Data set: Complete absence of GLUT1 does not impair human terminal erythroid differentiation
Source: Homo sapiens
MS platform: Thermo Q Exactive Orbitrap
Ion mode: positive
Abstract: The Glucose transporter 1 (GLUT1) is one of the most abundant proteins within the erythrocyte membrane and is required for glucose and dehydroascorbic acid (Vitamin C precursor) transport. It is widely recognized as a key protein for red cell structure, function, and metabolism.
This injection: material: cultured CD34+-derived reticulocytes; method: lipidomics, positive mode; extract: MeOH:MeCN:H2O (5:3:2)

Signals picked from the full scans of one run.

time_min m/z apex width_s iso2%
1.51 183.0781 3.4e4 138 -
1.51 1177.2086 2.9e4 61 -
1.51 984.2317 2.9e4 63 -
1.51 906.2582 2.9e4 26 -
1.51 430.2585 2.7e4 35 -
1.51 181.0646 2.7e4 39 -
1.51 225.0586 2.5e4 16 -
1.51 341.1744 1.9e4 21 -
1.53 541.3508 2.1e5 5 -
1.53 616.1762 1.8e5 67 -
1.53 328.3210 1.4e5 8 -
1.53 299.0613 1.1e5 6 -
1.53 559.3026 1.1e5 5 -
1.53 227.2005 5.4e4 100 -
1.53 642.3415 5.1e4 16 -
1.53 485.2877 5.1e4 5 -
1.53 419.3152 4.9e4 12 -
1.53 366.2919 4.3e4 14 -
1.53 246.1371 4.3e4 114 -
1.53 524.2995 4.0e4 9 -
1.53 388.3415 3.5e4 8 -
1.53 245.1406 3.5e4 97 -
1.53 982.2765 3.3e4 54 -
1.53 200.0956 3.1e4 44 -
1.53 263.1338 2.9e4 56 -
1.53 272.2946 2.5e4 8 -
1.53 355.2871 2.5e4 57 -
1.53 241.1221 2.4e4 10 -
1.53 158.1541 2.3e4 17 -
1.53 139.0753 2.2e4 56 -
1.53 220.0276 2.2e4 44 -
1.55 732.5454 2.1e5 5 -
1.55 523.3026 1.8e5 5 -
1.55 524.2748 1.2e5 5 -
1.55 199.1804 2.4e4 50 -
1.55 251.1852 2.3e4 45 -
1.55 225.1595 2.1e4 53 -
1.55 413.2655 2.0e4 22 -
1.57 372.3468 2.1e5 7 -
1.57 479.2768 2.0e5 5 -
1.57 389.3045 1.3e5 4 -
1.57 463.3023 1.1e5 5 -
1.57 499.3737 1.1e5 5 -
1.57 403.2313 1.1e5 8 -
1.57 526.3603 1.0e5 10 -
1.57 441.3199 8.6e4 5 -
1.57 1051.7134 7.9e4 8 -
1.57 511.3028 6.4e4 6 -
1.57 366.2766 6.3e4 4 -
1.57 578.3083 4.2e4 8 -
1.57 316.2844 3.9e4 14 -
1.57 199.1691 3.9e4 38 -
1.57 204.1135 2.6e4 69 -
1.57 197.1535 2.0e4 53 -
1.57 267.1589 1.8e4 13 -
1.57 309.2270 1.7e4 18 -
1.59 316.3208 2.3e5 4 -
1.59 435.2504 1.7e5 5 -
1.59 419.2761 1.7e5 5 -
1.59 353.3522 1.2e5 7 -
1.59 295.3105 1.2e5 5 -
1.59 369.1244 6.6e4 17 -
1.59 406.2714 6.1e4 9 -
1.59 404.2535 6.0e4 10 -
1.59 358.3311 4.7e4 5 -
1.59 674.2174 3.2e4 27 -
1.59 158.1175 2.4e4 73 -
1.59 267.2315 2.3e4 31 -
1.62 450.3572 2.3e5 5 -
1.62 366.3364 1.6e5 4 -
1.62 478.2927 1.6e5 7 -
1.62 466.3287 1.3e5 8 -
1.62 394.2712 7.0e4 16 -
1.62 227.1276 6.5e4 8 -
1.62 318.3001 3.2e4 26 -
1.64 300.2895 2.1e5 5 -
1.66 620.4055 1.3e5 7 -
1.66 533.3446 1.3e5 5 -
1.66 267.1225 1.1e5 7 -
1.68 489.3183 2.1e5 5 -
1.68 415.3223 1.7e5 10 -
1.68 451.3622 1.3e5 4 -
1.68 472.3631 8.6e4 5 -
1.68 662.3652 6.6e4 5 -
1.68 479.3479 4.4e4 7 -
1.68 702.3981 4.1e4 21 -
1.68 831.5557 3.1e4 14 -
1.68 828.5373 2.6e4 7 -
1.68 221.1171 2.1e4 14 -
1.70 313.3209 1.7e5 5 -
1.70 286.3100 1.2e5 5 -
1.70 405.2626 7.5e4 8 -
1.70 408.3631 7.2e4 9 -
1.70 428.3364 6.3e4 5 -
1.70 205.1103 4.2e4 112 -
1.70 981.2769 2.7e4 84 -
1.73 680.3759 2.3e5 4 -
1.73 465.3323 1.6e5 4 -
1.73 283.2629 9.1e4 24 -
1.73 813.5199 9.1e4 5 -
1.73 702.5351 9.0e4 9 -
1.73 407.2785 8.4e4 7 -
1.73 228.2320 6.3e4 92 -
1.73 134.1175 3.3e4 135 -
1.73 173.1284 3.1e4 92 -
1.73 429.2601 3.0e4 20 -
1.73 184.1888 2.9e4 82 -
1.73 263.1595 2.8e4 61 -
1.73 213.1484 2.7e4 73 -
1.73 185.1171 2.1e4 10 -
1.75 439.3412 2.0e5 5 -
1.75 504.3082 1.7e5 8 -
1.75 313.2733 1.5e5 8 -
1.75 477.3347 1.4e5 4 -
1.75 658.5092 1.3e5 10 -
1.75 762.4552 3.9e4 5 -
1.75 474.2699 3.8e4 5 -
1.75 285.2422 3.7e4 46 -
1.75 279.1480 2.5e4 23 -
1.77 614.4831 1.8e5 10 -
1.77 620.3914 1.6e5 5 -
1.77 544.3370 1.5e5 8 -
1.77 339.2890 1.3e5 7 -
1.77 353.3522 8.9e4 4 -
1.77 416.3735 8.3e4 9 -
1.77 692.4475 7.5e4 5 -
1.77 357.3471 7.0e4 7 -
1.77 411.3100 6.8e4 5 -
1.77 620.4279 6.4e4 7 -
1.77 634.3706 6.0e4 10 -
1.77 233.1898 2.3e4 13 -
1.79 570.4570 2.1e5 10 -
1.79 251.0465 2.0e5 9 -
1.79 690.4325 1.8e5 5 -
1.79 398.3627 1.3e5 7 -
1.79 389.3045 8.6e4 8 -
1.79 421.2248 6.0e4 7 -
1.79 311.1040 5.3e4 9 -
1.79 487.3165 3.3e4 5 -
1.81 572.3709 1.5e5 5 -
1.81 720.4073 9.1e4 5 -
1.81 650.3663 9.0e4 5 -
1.83 223.0636 2.0e5 5 -
1.83 336.3259 1.5e5 5 -
1.83 445.1199 1.4e5 4 -
1.83 634.4078 1.2e5 5 -
1.83 237.1121 1.2e5 5 -
1.83 706.4517 1.1e5 12 -
1.83 303.2318 1.0e5 4 -
1.83 412.3895 9.7e4 4 -
1.83 664.3818 8.7e4 5 -
1.83 299.0616 7.4e4 4 -
1.83 808.5768 5.9e4 7 -
1.83 592.3618 2.7e4 5 -
1.86 731.4840 2.1e5 5 -
1.86 594.3765 1.4e5 5 -
1.86 548.3707 1.1e5 7 -
1.86 583.3769 1.1e5 5 -
1.86 408.2872 7.4e4 21 -
1.86 1165.7456 5.6e4 5 -
1.86 503.3333 4.6e4 18 -
1.88 680.4492 2.3e5 7 -
1.88 716.5516 1.5e5 4 -
1.88 720.5248 1.2e5 9 -
1.88 421.2709 1.2e5 9 -
1.88 562.8345 1.1e5 5 -
1.88 764.5486 1.1e5 7 -
1.88 459.3073 4.1e4 12 -
1.88 401.3414 2.9e4 12 -
1.88 139.0753 1.9e4 8 -
1.90 672.5253 2.3e5 5 -
1.90 676.4987 1.8e5 9 -
1.90 606.4133 1.6e5 7 -
1.90 394.3526 1.5e5 10 -
1.90 377.3261 9.8e4 8 -
1.90 604.3614 4.9e4 5 -
1.90 433.2946 4.1e4 8 -
1.90 498.4379 3.8e4 5 -
1.90 415.2813 3.3e4 9 -
1.92 564.3658 1.7e5 6 -
1.92 494.3644 1.2e5 12 -
1.92 662.4385 1.0e5 10 -
1.92 420.3317 9.3e4 14 -
1.92 730.4644 6.5e4 5 -
1.92 536.3709 6.2e4 8 -
1.92 344.3158 5.9e4 7 -
1.92 606.3773 5.8e4 10 -
1.92 171.1379 4.5e4 40 -
1.92 461.3583 4.3e4 7 -
1.94 399.3255 1.5e5 6 -
1.94 634.4442 1.1e5 10 -
1.94 389.2683 8.4e4 8 -
1.94 333.2996 4.8e4 8 -
1.94 618.3763 4.5e4 9 -
1.94 435.3104 4.4e4 8 -
1.94 653.4028 3.9e4 5 -
1.94 255.1952 2.0e4 10 -
1.97 493.3633 2.2e5 13 -
1.97 417.3357 1.2e5 12 -
1.97 674.4377 7.9e4 5 -
